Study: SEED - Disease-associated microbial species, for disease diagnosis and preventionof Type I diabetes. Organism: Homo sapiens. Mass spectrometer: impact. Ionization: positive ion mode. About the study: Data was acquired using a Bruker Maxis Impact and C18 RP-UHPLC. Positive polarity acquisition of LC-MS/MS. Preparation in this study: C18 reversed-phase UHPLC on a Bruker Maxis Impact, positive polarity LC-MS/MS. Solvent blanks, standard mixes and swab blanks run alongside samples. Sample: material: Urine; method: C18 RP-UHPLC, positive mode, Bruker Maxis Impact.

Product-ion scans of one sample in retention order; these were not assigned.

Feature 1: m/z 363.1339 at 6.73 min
95.0500 0.04, 105.0344 1.00, 106.0377 0.12, 160.9933 0.06, 163.0771 0.47
164.0804 0.13, 179.0036 0.12, 197.0143 0.20, 215.0247 0.30, 243.1014 0.08

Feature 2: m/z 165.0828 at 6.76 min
77.0395 0.23, 95.0500 0.30, 105.0360 1.00, 106.0392 0.10

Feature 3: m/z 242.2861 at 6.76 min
77.0395 0.05, 95.0493 0.11, 105.0350 0.74, 106.0376 0.12, 150.9851 0.04
160.9923 0.23, 168.9966 0.05, 179.0035 0.40, 180.0082 0.05, 197.0149 0.76
198.0183 0.08, 215.0247 1.00, 216.0285 0.09, 233.0380 0.07, 242.2894 0.06

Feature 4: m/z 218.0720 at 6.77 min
77.0396 0.14, 95.0490 0.15, 105.0354 0.88, 116.9982 0.06, 160.9918 0.18
179.0038 0.30, 197.0147 0.63, 198.0201 0.06, 215.0249 1.00, 216.0281 0.04

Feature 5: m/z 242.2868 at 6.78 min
77.0400 0.13, 95.0494 0.09, 105.0347 0.97, 106.0383 0.08, 150.9863 0.06
160.9932 0.26, 163.0758 0.05, 179.0045 0.38, 197.0142 0.87, 198.0172 0.07
215.0254 1.00, 216.0299 0.10, 233.0362 0.08, 242.2850 0.07

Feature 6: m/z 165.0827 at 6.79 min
77.0391 0.24, 95.0497 0.31, 105.0363 1.00, 106.0394 0.09

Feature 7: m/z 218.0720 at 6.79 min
77.0390 0.13, 95.0492 0.12, 105.0353 0.87, 106.0369 0.05, 160.9934 0.15
168.9956 0.05, 179.0034 0.44, 184.0049 0.05, 197.0142 0.74, 215.0252 1.00

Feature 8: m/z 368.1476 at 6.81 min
105.0343 0.09, 243.1024 0.05, 244.1049 0.06, 365.1397 0.24, 366.1426 1.00

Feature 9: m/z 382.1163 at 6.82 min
105.0311 0.06, 107.0889 0.05, 133.1035 0.06, 197.0165 0.05, 319.1997 0.15
320.2014 0.09, 337.2075 1.00, 338.1471 0.05, 338.2133 0.24, 339.2193 0.07
355.2177 0.21, 356.2227 0.07, 379.3363 0.07

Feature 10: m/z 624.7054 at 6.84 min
89.0601 0.04, 133.0871 0.07, 177.1139 0.05, 247.2085 0.04, 407.2076 0.05
451.2317 0.04, 540.0088 0.10, 622.0327 1.00, 622.3953 0.06, 622.6983 0.20
623.0337 0.35, 624.7041 0.75

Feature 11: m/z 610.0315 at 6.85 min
89.0601 0.06, 121.0654 0.03, 133.0877 0.09, 144.0777 0.05, 166.0921 0.03
177.1139 0.06, 188.1059 0.03, 221.1402 0.02, 247.2076 0.04, 267.1592 0.06
291.2341 0.03, 327.1885 0.03, 337.2066 0.04, 363.1806 0.03, 365.1379 0.04
407.2081 0.05, 451.2336 0.05, 452.2375 0.02, 495.2604 0.04, 539.2877 0.02
606.4321 0.10, 607.4318 0.06, 608.0226 0.28, 608.3569 0.25, 610.0291 1.00

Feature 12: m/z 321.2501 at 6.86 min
95.0899 0.35, 105.0380 0.48, 109.1044 0.34, 123.1228 0.25, 128.9900 0.36
135.1199 0.19, 137.1371 0.21, 147.0017 0.26, 189.0530 0.28, 255.1312 0.38
259.1297 0.20, 273.1479 0.79, 274.1539 0.21, 299.1636 0.58, 319.2054 1.00
319.2325 0.93, 321.2474 0.73

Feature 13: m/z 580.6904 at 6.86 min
89.0627 0.05, 121.0679 0.04, 133.0903 0.09, 144.0816 0.05, 166.0951 0.03
177.1180 0.06, 247.2139 0.05, 291.2415 0.03, 363.1874 0.02, 391.2196 0.02
407.2146 0.04, 451.2427 0.07, 452.2469 0.02, 495.2693 0.04, 577.3514 0.03
577.3934 0.02, 578.3817 0.10, 578.6846 0.38, 578.8828 0.06, 579.0183 0.37
580.6906 1.00

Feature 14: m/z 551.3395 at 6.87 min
89.0623 0.07, 121.0691 0.05, 133.0906 0.09, 144.0816 0.04, 147.0850 0.02
177.1182 0.06, 247.2136 0.06, 291.2405 0.03, 363.1887 0.03, 407.2147 0.07
451.2443 0.06, 495.2683 0.04, 548.3913 0.04, 549.3334 0.59, 549.6675 0.47
551.3392 1.00

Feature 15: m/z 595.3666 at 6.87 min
89.0623 0.05, 121.0682 0.03, 133.0899 0.10, 144.0817 0.04, 166.0952 0.03
177.1182 0.06, 221.1454 0.02, 247.2140 0.05, 291.2406 0.03, 301.1637 0.03
363.1914 0.02, 407.2172 0.05, 451.2415 0.05, 495.2679 0.03, 592.3666 0.02
592.4241 0.02, 593.3609 0.30, 593.6950 0.24, 595.3677 1.00

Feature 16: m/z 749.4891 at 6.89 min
85.1054 0.01, 89.0644 0.02, 121.0714 0.01, 133.0934 0.05, 144.0852 0.02
149.1406 0.01, 165.0995 0.01, 166.0999 0.02, 177.1221 0.02, 188.1138 0.01
210.1301 0.01, 221.1511 0.01, 232.1442 0.01, 247.2191 0.03, 248.2236 0.01
291.2478 0.02, 292.2519 0.01, 323.2908 0.01, 341.3022 0.01, 359.3141 0.05
360.3191 0.01, 363.1959 0.01, 407.2245 0.02, 451.2547 0.02, 495.2820 0.01
539.3109 0.01, 746.4780 0.04, 746.9847 0.04, 747.4862 0.02, 749.4885 1.00

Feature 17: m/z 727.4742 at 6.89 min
89.0645 0.02, 121.0708 0.01, 133.0934 0.05, 144.0849 0.02, 147.0880 0.01
165.1001 0.01, 166.0993 0.02, 177.1224 0.02, 188.1141 0.01, 210.1282 0.01
221.1503 0.01, 232.1466 0.01, 247.2195 0.03, 248.2235 0.01, 291.2485 0.02
363.1969 0.01, 407.2251 0.02, 451.2534 0.02, 495.2821 0.01, 724.4651 0.05
724.9700 0.04, 725.4729 0.03, 725.9713 0.01, 727.4741 1.00

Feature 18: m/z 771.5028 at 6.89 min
85.1059 0.01, 89.0646 0.02, 121.0719 0.01, 133.0932 0.05, 144.0852 0.03
147.0884 0.01, 165.1007 0.01, 166.0989 0.02, 175.1056 0.01, 177.1218 0.03
188.1137 0.02, 210.1296 0.01, 221.1508 0.01, 232.1451 0.01, 247.2191 0.03
248.2228 0.01, 254.1581 0.01, 291.2484 0.03, 292.2507 0.01, 337.2237 0.02
355.2363 0.01, 363.1976 0.01, 397.2573 0.01, 399.3080 0.01, 407.2256 0.02
451.2540 0.02, 452.2575 0.01, 495.2838 0.02, 539.3104 0.01, 768.4940 0.04
768.9993 0.04, 769.5115 0.03, 771.5032 1.00

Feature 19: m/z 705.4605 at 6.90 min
85.1063 0.01, 89.0644 0.02, 121.0715 0.01, 133.0933 0.04, 144.0848 0.02
147.0888 0.01, 165.1005 0.01, 166.0995 0.02, 177.1223 0.02, 188.1145 0.01
210.1305 0.01, 221.1501 0.01, 247.2188 0.03, 248.2212 0.01, 291.2484 0.02
292.2503 0.01, 337.2229 0.01, 359.3133 0.01, 363.1987 0.01, 365.1559 0.05
366.1594 0.01, 407.2254 0.01, 451.2544 0.02, 495.2825 0.01, 539.3109 0.01
702.4506 0.05, 702.9547 0.05, 703.4568 0.02, 703.9572 0.01, 705.4605 1.00

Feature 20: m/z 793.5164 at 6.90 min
85.1058 0.01, 89.0650 0.02, 121.0707 0.01, 133.0932 0.05, 144.0851 0.03
147.0879 0.01, 165.1001 0.01, 166.0998 0.02, 177.1222 0.03, 188.1138 0.02
210.1296 0.01, 221.1505 0.01, 232.1453 0.01, 247.2196 0.04, 248.2230 0.01
254.1574 0.01, 291.2481 0.03, 292.2526 0.01, 363.1973 0.01, 407.2259 0.02
408.2285 0.01, 433.2857 0.01, 451.2560 0.02, 451.2971 0.02, 452.2592 0.01
452.3001 0.01, 495.2820 0.01, 496.2896 0.01, 539.3101 0.01, 647.4022 0.01
790.5082 0.04, 791.0161 0.05, 791.5270 0.03, 793.5172 1.00

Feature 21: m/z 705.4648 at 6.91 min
85.1063 0.01, 89.0650 0.02, 121.0722 0.01, 133.0941 0.04, 144.0865 0.02
147.0897 0.01, 165.1012 0.01, 166.1009 0.02, 177.1235 0.02, 188.1145 0.01
221.1524 0.01, 247.2208 0.03, 248.2251 0.01, 291.2486 0.02, 337.2259 0.01
359.3167 0.01, 363.2006 0.01, 365.1581 0.03, 366.1622 0.01, 407.2297 0.01
451.2576 0.02, 452.2596 0.01, 495.2852 0.01, 702.4542 0.05, 702.9592 0.04
703.4608 0.02, 703.9636 0.01, 705.4648 1.00

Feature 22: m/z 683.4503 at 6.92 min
85.1066 0.01, 89.0646 0.02, 121.0720 0.01, 133.0939 0.04, 144.0856 0.02
147.0896 0.01, 165.1006 0.01, 166.1010 0.02, 177.1233 0.02, 188.1152 0.01
221.1516 0.01, 247.2209 0.03, 248.2245 0.01, 291.2494 0.02, 292.2535 0.01
341.2869 0.01, 363.2010 0.01, 365.1585 0.01, 366.1620 0.01, 407.2272 0.02
451.2575 0.02, 495.2863 0.01, 680.4417 0.05, 680.9434 0.04, 681.4459 0.03
681.9500 0.01, 683.4498 1.00

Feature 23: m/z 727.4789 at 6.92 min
89.0648 0.02, 121.0722 0.01, 133.0938 0.04, 144.0863 0.02, 147.0897 0.01
165.1016 0.01, 166.1008 0.02, 177.1231 0.02, 188.1151 0.01, 210.1304 0.01
221.1526 0.01, 232.1454 0.01, 247.2214 0.03, 248.2237 0.01, 291.2501 0.03
292.2526 0.01, 363.2000 0.01, 407.2285 0.02, 451.2578 0.02, 495.2848 0.01
539.3158 0.01, 724.4699 0.05, 724.9730 0.04, 725.4762 0.02, 727.4790 1.00

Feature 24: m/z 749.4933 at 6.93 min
89.0651 0.02, 121.0720 0.01, 133.0943 0.04, 135.1250 0.01, 144.0861 0.02
147.0903 0.01, 149.1425 0.01, 165.1014 0.01, 166.1008 0.02, 177.1229 0.03
177.1746 0.01, 188.1149 0.01, 195.1508 0.01, 209.1669 0.01, 210.1299 0.01
221.1513 0.01, 247.2208 0.03, 248.2251 0.01, 249.1988 0.01, 263.2164 0.01
291.2502 0.02, 292.2536 0.01, 323.2936 0.01, 341.3040 0.01, 359.3163 0.08
360.3199 0.01, 363.1997 0.01, 407.2294 0.02, 451.2572 0.02, 452.2602 0.01
495.2870 0.01, 539.3128 0.01, 746.4832 0.04, 746.9868 0.04, 747.4948 0.02
749.4931 1.00

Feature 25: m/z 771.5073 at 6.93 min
89.0648 0.03, 121.0721 0.01, 133.0942 0.05, 144.0863 0.02, 147.0895 0.01
165.1012 0.01, 166.1009 0.03, 177.1238 0.03, 188.1154 0.02, 210.1300 0.01
221.1520 0.01, 232.1463 0.01, 247.2215 0.03, 248.2252 0.01, 289.2062 0.01
291.2496 0.03, 292.2520 0.01, 337.2247 0.02, 355.2376 0.01, 359.3162 0.01
363.1993 0.01, 397.2610 0.01, 399.3115 0.03, 407.2286 0.02, 451.2575 0.02
495.2849 0.02, 539.3134 0.01, 768.4984 0.05, 769.0073 0.04, 769.5085 0.03
771.5082 1.00

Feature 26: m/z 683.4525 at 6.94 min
85.1071 0.01, 89.0652 0.03, 121.0729 0.01, 133.0946 0.04, 144.0870 0.02
147.0894 0.01, 165.1021 0.01, 166.1012 0.02, 177.1238 0.02, 188.1161 0.01
221.1520 0.01, 247.2222 0.03, 248.2260 0.01, 291.2514 0.02, 292.2549 0.01
363.2010 0.01, 365.1602 0.01, 366.1627 0.01, 407.2300 0.02, 451.2592 0.02
452.2614 0.01, 495.2865 0.01, 539.3134 0.01, 680.4437 0.06, 680.9457 0.04
681.4474 0.02, 681.9485 0.01, 683.4521 1.00

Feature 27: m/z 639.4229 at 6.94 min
85.1066 0.01, 89.0651 0.02, 121.0725 0.01, 133.0944 0.04, 144.0863 0.02
147.0900 0.01, 165.1024 0.01, 166.1016 0.01, 177.1241 0.02, 188.1160 0.01
221.1531 0.01, 247.2217 0.03, 248.2248 0.01, 291.2504 0.02, 337.2273 0.01
338.2300 0.01, 363.2022 0.01, 407.2286 0.02, 451.2588 0.02, 495.2858 0.01
636.4139 0.08, 636.9167 0.05, 637.4157 0.03, 637.9193 0.01, 639.4232 1.00

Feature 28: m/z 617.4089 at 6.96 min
89.0651 0.02, 121.0723 0.01, 133.0945 0.03, 144.0864 0.02, 147.0895 0.01
165.1014 0.01, 166.1015 0.01, 177.1237 0.02, 188.1166 0.01, 247.2216 0.02
248.2241 0.01, 291.2510 0.02, 319.2448 0.01, 321.2598 0.01, 363.2027 0.01
407.2300 0.02, 451.2583 0.02, 495.2867 0.01, 539.3140 0.01, 540.0401 0.01
614.3988 0.08, 614.9025 0.05, 615.4008 0.03, 615.9059 0.01, 617.4084 1.00

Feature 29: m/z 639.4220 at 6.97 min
89.0652 0.02, 121.0723 0.01, 133.0940 0.04, 144.0865 0.02, 147.0887 0.01
165.1014 0.01, 166.1014 0.01, 177.1232 0.02, 188.1156 0.01, 210.1319 0.01
221.1529 0.01, 247.2215 0.03, 291.2498 0.02, 363.2002 0.01, 407.2298 0.01
451.2579 0.02, 495.2865 0.01, 636.4129 0.07, 636.9158 0.05, 637.4146 0.03
637.9160 0.01, 639.4222 1.00

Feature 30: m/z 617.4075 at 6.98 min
89.0650 0.02, 121.0724 0.01, 133.0945 0.03, 144.0862 0.02, 147.0891 0.01
149.1059 0.01, 165.1017 0.01, 166.1011 0.01, 177.1238 0.02, 188.1157 0.01
221.1535 0.01, 227.1420 0.01, 247.2223 0.03, 291.2502 0.01, 319.2442 0.09
320.2477 0.02, 363.2013 0.01, 407.2288 0.01, 451.2566 0.02, 495.2871 0.01
540.0403 0.01, 614.3984 0.08, 614.7314 0.01, 614.9001 0.05, 615.0701 0.01
615.4010 0.03, 615.9010 0.01, 617.4077 1.00

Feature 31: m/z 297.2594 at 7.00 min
67.0588 0.08, 79.0579 0.07, 81.0743 0.35, 83.0907 0.04, 91.0598 0.05
93.0752 0.10, 95.0911 0.39, 97.0693 0.05, 97.1064 0.05, 107.0922 0.11
109.1072 0.24, 113.0657 0.06, 119.0933 0.05, 121.1081 0.09, 123.1233 0.06
125.1033 0.05, 127.1205 0.05, 131.0923 0.06, 133.1097 0.05, 135.1249 0.12
137.1395 0.05, 139.1205 0.05, 147.1241 0.06, 149.1422 0.05, 153.1350 0.05
155.1518 0.25, 169.1323 1.00, 170.1375 0.07, 181.1694 0.05, 189.0539 0.09
227.0736 0.07, 245.0862 0.12, 251.2523 0.06, 263.0986 0.07, 279.2458 0.06
297.2582 0.11

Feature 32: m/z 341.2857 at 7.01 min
105.0392 0.13, 106.0438 0.01, 163.0847 0.13, 164.0884 0.01, 339.2398 0.02
341.2861 1.00

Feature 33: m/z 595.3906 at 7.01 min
85.1058 0.01, 89.0646 0.02, 121.0711 0.01, 133.0934 0.03, 144.0858 0.01
147.0889 0.01, 149.1035 0.01, 165.1007 0.01, 166.0999 0.01, 177.1223 0.02
247.2195 0.02, 291.2480 0.01, 297.2576 0.01, 363.1951 0.01, 407.2267 0.02
427.2264 0.01, 451.2547 0.02, 495.2831 0.01, 592.3806 0.08, 592.8828 0.05
593.3864 0.03, 595.3907 1.00

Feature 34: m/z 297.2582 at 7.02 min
67.0579 0.09, 69.0739 0.05, 79.0588 0.05, 81.0742 0.32, 83.0887 0.06
91.0603 0.06, 93.0747 0.15, 95.0902 0.45, 105.0760 0.05, 107.0911 0.12
109.1070 0.32, 113.0651 0.06, 121.1078 0.10, 123.1237 0.06, 127.1190 0.06
131.0932 0.05, 135.1248 0.16, 137.1387 0.04, 149.1427 0.06, 153.1373 0.06
155.1514 0.24, 169.1317 1.00, 169.1674 0.24, 170.1351 0.08, 183.1478 0.69
184.1514 0.07, 227.0718 0.04, 233.2388 0.04, 245.0842 0.08, 251.2499 0.17
261.2360 0.05, 279.2478 0.08, 297.2542 0.06

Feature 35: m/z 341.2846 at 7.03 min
95.0898 0.01, 105.0392 0.13, 163.0841 0.11, 335.2088 0.01, 339.2391 0.02
341.2845 1.00

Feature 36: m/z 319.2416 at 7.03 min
71.0897 0.06, 95.0919 0.07, 105.0410 0.07, 109.1069 0.07, 125.1022 0.04
135.1251 0.10, 149.0681 0.10, 150.0710 0.06, 169.1313 0.11, 169.1701 0.04
183.1463 0.04, 201.0508 0.04, 203.0715 0.06, 215.0717 0.04, 221.0836 0.04
227.0704 0.07, 229.0811 0.04, 245.0829 0.18, 246.0864 0.04, 251.0947 0.07
263.0944 0.06, 317.2198 0.08, 319.2410 1.00

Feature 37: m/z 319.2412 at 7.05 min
89.0637 0.05, 95.0898 0.07, 105.0411 0.04, 105.0749 0.03, 109.1041 0.03
119.0904 0.03, 121.1067 0.03, 135.1238 0.03, 149.0661 0.05, 151.0732 0.04
161.1026 0.03, 163.0312 0.02, 183.1461 0.05, 207.0654 0.05, 215.0344 0.04
217.0829 0.03, 227.1115 0.03, 245.0821 0.04, 251.0869 0.03, 263.0898 0.03
317.2182 0.03, 319.2410 1.00

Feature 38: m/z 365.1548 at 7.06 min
89.0668 0.04, 95.0904 0.02, 105.0356 0.04, 163.0837 0.04, 195.1296 0.02
243.1122 0.06, 355.2582 0.03, 357.2573 0.03, 362.7560 0.02, 363.2515 0.04
365.1553 1.00

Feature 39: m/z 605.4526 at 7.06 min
89.0648 0.01, 133.0927 0.01, 177.1231 0.01, 307.2388 0.01, 319.2409 0.02
365.1555 0.01, 371.2324 0.01, 602.2378 0.03, 602.3798 0.01, 602.8847 0.01
603.2405 0.01, 603.4015 0.02, 605.4539 1.00

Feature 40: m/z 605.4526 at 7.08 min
89.0637 0.01, 133.0922 0.01, 144.0848 0.01, 307.2402 0.01, 319.2415 0.03
353.2181 0.01, 365.1554 0.01, 371.2289 0.01, 602.2368 0.03, 602.3947 0.01
602.8931 0.01, 603.2445 0.01, 603.4038 0.03, 605.4539 1.00
